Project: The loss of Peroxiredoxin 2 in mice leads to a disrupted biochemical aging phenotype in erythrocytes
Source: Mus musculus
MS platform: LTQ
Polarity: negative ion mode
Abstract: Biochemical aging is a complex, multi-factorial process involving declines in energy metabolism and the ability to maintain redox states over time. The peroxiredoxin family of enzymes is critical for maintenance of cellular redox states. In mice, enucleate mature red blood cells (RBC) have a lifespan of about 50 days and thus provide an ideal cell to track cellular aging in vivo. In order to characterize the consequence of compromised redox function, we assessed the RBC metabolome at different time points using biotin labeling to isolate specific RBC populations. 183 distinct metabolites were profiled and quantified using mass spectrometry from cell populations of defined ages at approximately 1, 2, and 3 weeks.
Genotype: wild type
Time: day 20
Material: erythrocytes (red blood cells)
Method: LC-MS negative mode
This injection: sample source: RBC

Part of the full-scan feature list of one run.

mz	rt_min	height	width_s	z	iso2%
229.3	5.47	3.4e4	2	-	-
873.1	5.47	2.9e4	2	-	-
522.2	5.47	2.8e4	2	1	-
355.2	5.47	2.3e4	2	-	-
402.4	5.47	2.2e4	3	-	-
230.2	5.47	1.8e4	2	-	-
534.4	5.48	7.4e4	3	-	-
106.3	5.48	4.8e4	6	-	-
172.2	5.48	4.5e4	16	-	-
509.6	5.48	4.5e4	3	-	-
810.5	5.48	2.9e4	6	-	-
789.5	5.48	2.4e4	13	-	-
119.1	5.48	1.8e4	3	-	-
819.1	5.48	1.7e4	3	-	-
424.2	5.48	1.7e4	1	-	-
255.3	5.48	1.1e7	2	1	2
473.4	5.48	1.5e6	2	1	6
510.9	5.48	6.6e5	1	1	2
534.7	5.48	2.1e5	2	1	10
302.1	5.48	4.9e4	2	-	-
597.9	5.48	2.7e4	3	1	-
601.2	5.48	2.4e4	2	1	-
425.5	5.49	1.8e4	2	-	-
333.4	5.50	3.0e4	21	-	-
405.4	5.50	2.3e4	9	-	-
718.6	5.50	2.0e4	9	-	-
232.3	5.50	1.6e5	2	1	7
297.4	5.50	5.2e4	3	-	-
875.6	5.50	2.6e4	10	-	-
423.2	5.50	2.2e4	2	-	-
281.3	5.51	1.7e6	2	1	-
380.3	5.51	2.2e4	9	-	-
396.5	5.51	1.7e4	5	-	-
327.0	5.52	5.9e4	2	-	-
243.2	5.52	2.8e4	2	-	-
518.5	5.52	2.6e4	13	1	-
562.8	5.52	2.2e4	1	1	-
356.3	5.52	1.8e4	2	-	-
351.3	5.52	2.0e5	3	1	9
269.3	5.53	4.5e5	2	1	4
331.3	5.53	2.5e5	7	1	-
359.3	5.53	4.0e4	2	1	-
447.4	5.53	3.0e4	14	-	-
861.1	5.53	2.9e4	9	-	-
302.5	5.54	4.7e5	2	1	4
301.5	5.54	1.1e5	2	-	-
246.2	5.54	5.5e4	2	1	-
300.5	5.54	2.9e4	2	-	-
348.4	5.54	1.7e4	2	1	-
646.6	5.54	2.8e4	14	-	-
847.2	5.54	2.4e4	6	-	-
345.3	5.55	3.1e5	15	-	-
445.4	5.55	1.5e5	15	1	-
403.4	5.55	8.2e4	15	-	-
846.3	5.55	2.2e4	8	-	-
248.2	5.55	1.1e5	2	1	-
517.5	5.55	4.7e4	8	-	-
307.4	5.55	2.0e4	2	1	-
146.1	5.56	1.9e4	2	-	-
295.3	5.57	2.8e4	4	-	-
399.0	5.57	2.1e4	6	-	-
252.6	5.57	2.0e4	6	-	-
205.2	5.57	5.1e5	2	1	2
500.3	5.57	6.5e4	2	1	-
339.3	5.57	3.9e4	2	-	-
860.1	5.57	3.4e4	12	-	-
346.4	5.58	7.7e4	15	-	-
314.5	5.58	2.9e4	2	-	-
620.6	5.58	2.4e4	6	-	-
886.2	5.58	1.9e4	5	1	-
859.3	5.58	1.9e4	4	-	-
560.6	5.59	2.9e4	5	-	-
406.5	5.59	2.3e4	7	-	-
599.5	5.59	1.9e4	3	-	-
885.1	5.60	3.3e4	17	-	-
187.2	5.60	2.5e4	3	-	-
764.6	5.60	2.3e4	3	-	-
882.4	5.60	2.1e4	9	-	-
663.8	5.60	2.0e4	4	1	-
621.6	5.60	1.8e4	7	-	-
871.3	5.60	1.8e4	16	-	-
806.4	5.61	7.1e4	5	1	-
311.3	5.61	4.5e4	2	-	-
664.4	5.61	4.2e4	3	-	-
379.2	5.61	3.5e4	2	-	-
524.3	5.61	3.3e4	5	-	-
765.6	5.61	3.1e4	2	-	-
367.4	5.61	2.4e4	3	-	-
318.6	5.61	2.8e7	2	1	3
637.5	5.61	5.8e6	2	1	8
636.4	5.61	2.3e6	2	-	-
364.3	5.61	8.3e5	2	1	4
834.5	5.61	1.0e5	4	1	22
416.2	5.61	4.8e4	2	1	-
660.0	5.61	4.1e4	2	-	-
440.5	5.61	2.6e4	3	-	-
633.6	5.61	2.3e4	4	-	-
723.5	5.61	2.0e4	1	1	-
574.3	5.61	2.0e4	2	-	-
354.6	5.61	1.7e4	2	-	-
317.8	5.62	8.6e6	2	-	-
316.8	5.62	1.2e6	2	-	-
363.5	5.62	3.6e5	2	-	-
634.4	5.62	1.3e5	2	-	-
500.4	5.62	8.2e4	2	1	-
362.5	5.62	7.7e4	1	-	-
378.6	5.62	4.0e4	3	-	-
402.3	5.62	3.9e4	2	-	-
301.2	5.62	3.7e4	3	-	-
661.1	5.62	3.3e4	2	-	-
658.7	5.62	3.1e4	4	-	-
830.3	5.62	3.0e4	4	-	-
532.1	5.62	2.8e4	4	1	-
103.2	5.62	2.4e4	60	-	-
809.6	5.62	1.9e4	1	-	-
392.0	5.62	1.8e4	2	-	-
315.6	5.63	1.1e5	2	-	-
137.1	5.63	2.4e4	2	-	-
338.5	5.63	2.2e4	3	-	-
531.6	5.63	2.2e4	3	-	-
361.6	5.63	2.2e4	2	-	-
819.3	5.63	2.0e4	2	-	-
820.3	5.63	1.9e4	2	1	-
651.6	5.63	1.8e4	2	1	-
113.1	5.63	3.4e4	10	-	-
883.6	5.63	2.5e4	3	-	-
374.5	5.63	2.4e4	1	-	-
740.5	5.63	2.1e4	6	-	-
602.2	5.64	2.3e5	2	1	8
469.2	5.64	3.6e4	3	-	-
476.4	5.64	2.0e4	2	-	-
470.1	5.64	1.9e4	2	-	-
105.9	5.64	1.8e4	6	-	-
283.3	5.65	7.7e6	2	1	2
566.9	5.65	5.4e5	2	1	-
329.0	5.65	1.7e5	2	1	-
328.2	5.65	4.7e4	2	-	-
227.2	5.65	3.4e4	37	-	-
367.1	5.65	1.9e4	2	-	-
629.1	5.65	1.8e4	2	-	-
615.2	5.65	1.7e4	2	-	-
846.3	5.65	1.9e4	6	-	-
859.1	5.66	1.9e4	3	-	-
372.7	5.67	2.2e4	3	-	-
398.6	5.67	1.9e4	14	-	-
842.1	5.67	4.2e4	10	-	-
349.4	5.67	2.6e4	2	1	-
548.3	5.68	1.9e4	2	-	-
309.4	5.68	1.8e4	2	-	-
373.2	5.68	1.9e4	6	-	-
453.3	5.69	5.9e4	2	1	-
517.5	5.69	5.1e4	38	-	-
855.6	5.69	4.4e4	4	-	-
496.2	5.69	3.3e4	2	-	-
447.5	5.69	2.7e4	38	-	-
379.2	5.69	2.2e4	2	-	-
496.8	5.70	8.2e4	2	1	-
332.4	5.70	5.6e4	21	-	-
514.4	5.70	2.9e4	2	-	-
469.2	5.70	2.7e4	2	1	-
786.4	5.71	3.2e4	7	-	-
843.2	5.71	2.2e4	13	-	-
792.6	5.71	1.9e4	5	-	-
857.1	5.71	5.0e4	9	-	-
861.1	5.71	3.3e4	11	-	-
229.2	5.71	2.2e4	5	-	-
219.2	5.73	2.3e5	3	1	5
106.5	5.73	6.8e4	8	-	-
334.6	5.73	3.8e4	2	1	-
333.4	5.73	3.0e4	30	-	-
856.0	5.73	7.7e4	12	-	-
355.2	5.73	4.1e4	2	1	-
478.3	5.73	3.1e4	2	-	-
787.5	5.73	2.1e4	6	-	-
241.3	5.74	2.2e4	36	-	-
528.3	5.75	2.7e4	2	1	-
777.0	5.75	7.4e4	10	1	-
293.2	5.75	2.9e4	3	1	-
339.4	5.75	2.3e4	5	-	-
883.9	5.75	2.2e4	8	-	-
452.3	5.75	1.9e4	2	-	-
620.6	5.76	2.7e4	23	-	-
297.4	5.77	3.9e4	3	-	-
245.3	5.78	4.0e4	2	1	-
443.2	5.78	2.0e4	4	-	-
135.1	5.78	2.9e4	48	-	-
198.1	5.78	2.4e4	44	-	-
329.3	5.79	2.3e4	3	-	-
331.3	5.79	1.9e5	32	-	-
763.1	5.79	5.0e4	11	-	-
478.3	5.80	5.7e4	2	1	-
645.8	5.81	1.8e4	22	-	-
710.8	5.81	6.0e4	2	1	16
696.8	5.81	1.8e4	2	-	-
559.6	5.82	5.5e4	38	-	-
810.4	5.83	2.3e5	6	1	-
404.4	5.83	4.0e4	38	-	-
766.5	5.84	3.4e4	12	-	-
536.5	5.84	2.7e4	12	-	-
184.1	5.85	3.4e4	48	-	-
350.6	5.85	8.8e4	2	1	-
809.8	5.85	2.7e4	8	-	-
773.6	5.85	1.9e4	9	-	-
767.5	5.85	1.8e4	11	-	-
459.5	5.85	1.7e4	7	-	-
349.6	5.86	2.6e4	2	-	-
761.6	5.87	1.8e4	13	-	-
861.3	5.88	2.5e4	6	-	-
646.7	5.89	4.2e4	34	-	-
405.5	5.89	2.7e4	36	-	-
372.6	5.89	2.0e4	13	-	-
847.2	5.90	1.8e4	5	-	-
311.3	5.90	1.3e5	2	1	10
717.6	5.90	3.1e4	39	-	-
211.1	5.90	2.0e4	60	-	-
859.3	5.91	2.7e4	19	-	-
875.6	5.92	3.6e4	38	-	-
887.5	5.92	3.1e4	12	1	-
282.7	5.92	2.8e4	4	-	-
330.6	5.92	2.6e4	5	-	-
183.2	5.92	2.2e4	47	-	-
847.4	5.92	2.0e4	2	-	-
856.4	5.93	5.0e4	5	1	-
473.9	5.94	3.4e4	3	-	-
406.5	5.94	2.4e4	35	-	-
884.2	5.94	2.3e4	15	-	-
329.2	5.94	1.8e4	6	-	-
445.4	5.94	1.5e5	40	-	-
647.7	5.94	2.1e4	34	-	-
836.5	5.94	1.8e4	8	-	-
885.6	5.95	1.1e5	9	1	-
106.9	5.96	7.2e4	25	-	-
134.2	5.96	1.8e4	49	-	-
786.4	5.96	1.7e4	8	-	-
346.4	5.97	8.2e4	38	-	-
858.6	5.97	3.3e4	4	-	-
367.4	5.97	3.2e4	4	1	-
199.2	5.97	2.0e4	48	-	-
662.8	5.98	1.7e4	17	-	-
518.5	5.98	2.5e4	34	-	-
345.4	5.99	2.9e5	39	-	-
880.0	6.00	2.1e4	7	1	-
167.1	6.00	1.9e4	53	-	-
480.3	6.00	1.0e5	2	1	9
339.3	6.00	4.7e4	3	1	-
569.9	6.01	4.6e4	2	1	-
541.7	6.01	3.0e4	2	1	-
555.8	6.02	2.3e4	3	1	-
762.6	6.04	2.6e4	10	-	-
806.4	6.04	2.4e4	4	1	-
282.4	6.04	1.7e4	34	-	-
873.6	6.04	7.2e4	40	-	-
831.1	6.04	2.9e4	3	-	-
888.8	6.04	2.2e4	6	-	-
885.1	6.06	2.8e4	3	-	-
846.3	6.06	2.3e4	26	-	-
844.2	6.06	2.0e4	5	1	-
106.3	6.07	4.6e4	13	-	-
862.2	6.09	2.5e4	33	-	-
166.1	6.09	3.7e4	51	-	-
396.8	6.09	1.9e4	2	-	-
446.4	6.10	5.8e4	39	-	-
790.6	6.10	3.1e4	17	-	-
175.1	6.10	1.9e4	35	-	-
173.0	6.11	7.1e4	36	-	-
887.0	6.11	2.1e4	6	1	-
874.6	6.13	5.4e4	47	-	-
164.1	6.13	3.8e4	44	-	-
328.9	6.13	1.9e4	4	-	-
861.7	6.13	2.8e4	5	-	-
834.5	6.15	5.7e4	8	-	-
185.1	6.15	4.1e4	50	-	-
859.9	6.15	2.8e4	3	-	-
831.7	6.16	2.0e5	20	-	-
782.4	6.16	6.4e4	4	1	22
526.7	6.17	3.2e4	2	-	-
835.5	6.17	2.1e4	6	-	-
465.4	6.17	1.8e5	2	1	14
527.0	6.17	3.1e4	2	-	-
819.2	6.18	3.6e4	14	-	-
648.7	6.19	2.8e4	32	-	-
832.6	6.20	2.1e5	13	1	-
165.1	6.20	9.5e4	58	-	-
818.2	6.20	7.0e4	13	-	-
860.3	6.20	2.2e4	6	-	-
820.3	6.23	1.8e4	6	-	-
854.4	6.23	2.7e5	3	1	17
857.5	6.23	6.3e4	4	1	-
186.1	6.24	5.2e4	46	-	-
876.6	6.24	2.7e4	4	1	-
409.4	6.25	1.4e5	3	1	7
759.6	6.25	5.0e4	4	1	-
817.7	6.25	2.7e4	4	-	-
106.1	6.25	2.0e4	7	-	-
159.1	6.30	3.3e4	42	-	-
145.0	6.30	1.5e5	9	-	-
161.1	6.32	1.9e4	47	-	-
163.2	6.33	3.0e4	52	-	-
190.3	6.34	2.0e4	6	-	-
228.9	6.35	3.3e4	8	-	-
